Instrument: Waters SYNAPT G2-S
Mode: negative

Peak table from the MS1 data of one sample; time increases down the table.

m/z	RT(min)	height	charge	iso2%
441.087	3.42	3.7e2	-	-
153.092	3.42	3.5e2	-	-
433.209	3.43	4.2e3	-	-
773.397	3.43	2.9e3	-	-
218.049	3.43	2.0e3	1	-
435.223	3.43	1.5e3	-	-
219.069	3.43	1.5e3	-	-
321.156	3.43	1.4e3	-	-
503.182	3.43	1.0e3	-	-
337.998	3.43	9.5e2	-	-
441.178	3.43	9.1e2	-	-
378.153	3.43	5.5e2	-	-
137.097	3.43	5.1e2	-	-
463.162	3.43	4.1e2	-	-
352.050	3.43	3.7e2	-	-
347.172	3.45	3.2e3	-	-
247.155	3.45	2.6e3	-	-
557.135	3.45	2.2e3	-	-
628.241	3.45	9.5e2	-	-
625.143	3.45	9.4e2	-	-
377.198	3.45	9.1e2	-	-
445.219	3.45	5.4e2	-	-
379.010	3.45	3.8e2	-	-
253.040	3.45	3.4e2	-	-
621.085	3.45	3.4e2	-	-
455.190	3.47	1.3e3	-	-
265.144	3.47	1.2e3	-	-
186.113	3.47	1.1e3	-	-
282.135	3.47	9.1e2	-	-
388.015	3.47	8.8e2	-	-
527.037	3.47	6.9e2	-	-
245.139	3.47	6.3e2	-	-
497.098	3.47	5.3e2	-	-
469.066	3.47	3.8e2	-	-
152.918	3.47	3.6e2	-	-
313.072	3.48	2.3e3	-	-
407.099	3.48	1.9e3	-	-
285.041	3.48	1.7e3	-	-
533.168	3.48	1.7e3	-	-
172.076	3.48	7.5e2	-	-
559.042	3.48	6.9e2	-	-
364.166	3.48	5.5e2	-	-
477.107	3.48	4.1e2	-	-
283.156	3.48	3.9e2	-	-
577.121	3.48	3.8e2	-	-
275.023	3.48	3.8e2	-	-
256.156	3.51	4.0e3	-	-
508.223	3.51	2.9e3	1	-
569.060	3.51	2.4e3	-	-
668.168	3.51	2.4e3	-	-
606.261	3.51	2.2e3	1	18
797.397	3.51	2.1e3	1	-
471.092	3.51	1.9e3	-	-
485.171	3.51	1.7e3	-	-
185.082	3.51	1.6e3	-	-
207.064	3.51	1.6e3	-	-
487.127	3.51	5.7e2	-	-
285.171	3.51	4.1e2	-	-
363.167	3.53	5.4e3	1	7
565.029	3.53	2.3e3	-	-
467.061	3.53	1.5e3	-	-
491.122	3.53	1.4e3	-	-
483.117	3.53	8.1e2	-	-
461.134	3.53	8.1e2	-	-
248.096	3.53	7.0e2	-	-
305.031	3.53	7.0e2	-	-
163.040	3.53	6.2e2	-	-
333.156	3.53	6.0e2	-	-
523.131	3.53	5.6e2	-	-
433.115	3.53	5.4e2	-	-
265.111	3.53	4.4e2	-	-
139.113	3.53	3.2e2	-	-
419.193	3.55	9.0e2	-	-
244.156	3.55	5.6e2	-	-
217.145	3.55	4.1e2	-	-
517.160	3.55	3.7e2	-	-
349.167	3.55	3.6e2	-	-
277.130	3.56	5.7e3	-	-
371.081	3.56	3.1e3	1	-
240.124	3.56	1.5e3	-	-
252.034	3.56	7.7e2	-	-
389.145	3.56	5.9e2	-	-
381.158	3.56	5.8e2	-	-
419.099	3.56	5.4e2	-	-
197.082	3.56	4.9e2	-	-
547.021	3.56	3.3e2	-	-
242.140	3.58	4.6e3	-	-
321.156	3.58	2.6e3	-	-
545.061	3.58	2.1e3	-	-
380.176	3.58	2.0e3	-	-
463.090	3.58	1.8e3	-	-
309.145	3.58	1.7e3	-	-
418.212	3.58	1.2e3	-	-
231.124	3.58	1.0e3	-	-
330.842	3.58	9.7e2	-	-
469.076	3.58	8.7e2	-	-
362.164	3.58	7.1e2	-	-
561.059	3.58	5.7e2	-	-
180.912	3.58	5.6e2	-	-
428.195	3.58	4.8e2	-	-
278.881	3.58	3.6e2	-	-
392.184	3.58	3.1e2	-	-
385.187	3.60	5.8e3	1	-
273.171	3.60	1.2e3	-	-
417.214	3.60	1.1e3	-	-
558.139	3.60	7.0e2	-	-
348.112	3.60	6.9e2	-	-
403.161	3.60	3.2e2	-	-
593.189	3.62	5.1e3	1	-
489.068	3.62	1.6e3	-	-
413.146	3.62	1.6e3	-	-
445.044	3.62	9.6e2	1	-
513.071	3.62	8.5e2	-	-
379.014	3.62	5.9e2	-	-
461.108	3.62	4.9e2	-	-
527.045	3.62	3.9e2	-	-
252.088	3.62	3.5e2	-	-
404.176	3.62	3.3e2	-	-
306.138	3.63	4.3e3	1	-
193.035	3.63	4.0e3	-	-
359.135	3.63	2.2e3	-	-
113.024	3.63	2.2e3	-	-
497.096	3.63	1.5e3	-	-
475.114	3.63	1.3e3	-	-
399.128	3.63	1.2e3	-	-
218.085	3.63	1.2e3	-	-
371.171	3.63	1.0e3	-	-
481.138	3.63	8.4e2	-	-
359.171	3.63	7.8e2	-	-
426.089	3.63	4.7e2	-	-
270.171	3.63	3.6e2	-	-
441.178	3.63	3.4e2	-	-
239.129	3.65	3.5e3	-	-
210.076	3.65	3.4e3	-	-
348.149	3.65	3.2e3	-	-
324.156	3.65	2.3e3	-	-
271.155	3.65	9.0e2	-	-
401.093	3.65	5.6e2	-	-
215.129	3.65	4.2e2	-	-
413.181	3.65	3.1e2	-	-
116.035	3.67	5.3e3	-	-
240.124	3.67	3.8e3	-	-
184.098	3.67	2.9e3	-	-
336.074	3.67	2.6e3	-	-
336.859	3.67	7.0e2	-	-
304.046	3.67	6.7e2	-	-
397.079	3.67	5.6e2	-	-
171.139	3.67	5.4e2	-	-
252.035	3.67	5.2e2	-	-
431.188	3.67	4.9e2	-	-
199.098	3.67	4.2e2	-	-
266.106	3.67	3.9e2	-	-
449.110	3.70	5.5e3	1	-
547.078	3.70	2.8e3	-	-
345.156	3.70	1.9e3	1	-
273.077	3.70	1.6e3	-	-
565.029	3.70	1.0e3	-	-
194.082	3.70	7.4e2	-	-
198.113	3.70	5.9e2	-	-
559.148	3.70	4.1e2	-	-
461.205	3.70	3.5e2	-	-
537.070	3.71	4.7e3	-	-
515.088	3.71	3.2e3	-	-
216.909	3.71	3.1e3	-	-
175.097	3.71	2.3e3	-	-
435.224	3.71	1.4e3	1	-
227.166	3.71	1.4e3	-	-
183.139	3.71	5.6e2	-	-
297.172	3.71	5.3e2	-	-
338.110	3.71	4.4e2	-	-
241.109	3.71	3.7e2	-	-
189.003	3.71	3.5e2	-	-
267.124	3.73	1.0e3	-	-
323.060	3.73	3.2e2	-	-
336.149	3.75	1.9e3	1	-
399.167	3.75	1.5e3	1	-
552.214	3.75	6.4e2	-	-
363.076	3.75	4.7e2	-	-
439.163	3.75	4.4e2	-	-
432.226	3.75	4.3e2	-	-
489.104	3.75	4.2e2	-	-
322.015	3.75	4.0e2	-	-
449.203	3.75	3.7e2	-	-
355.953	3.75	3.5e2	-	-
344.118	3.76	1.6e3	-	-
319.140	3.76	1.4e3	-	-
668.136	3.76	8.6e2	1	-
594.294	3.76	8.0e2	-	-
415.198	3.76	7.9e2	-	-
331.140	3.76	7.5e2	-	-
311.149	3.76	6.6e2	-	-
443.194	3.76	5.7e2	1	-
461.111	3.76	5.7e2	-	-
302.035	3.76	5.2e2	-	-
625.144	3.76	4.8e2	-	-
672.134	3.76	4.1e2	-	-
299.149	3.76	3.1e2	-	-
409.142	3.78	2.2e3	-	-
303.993	3.78	2.1e3	1	-
658.180	3.78	2.1e3	1	-
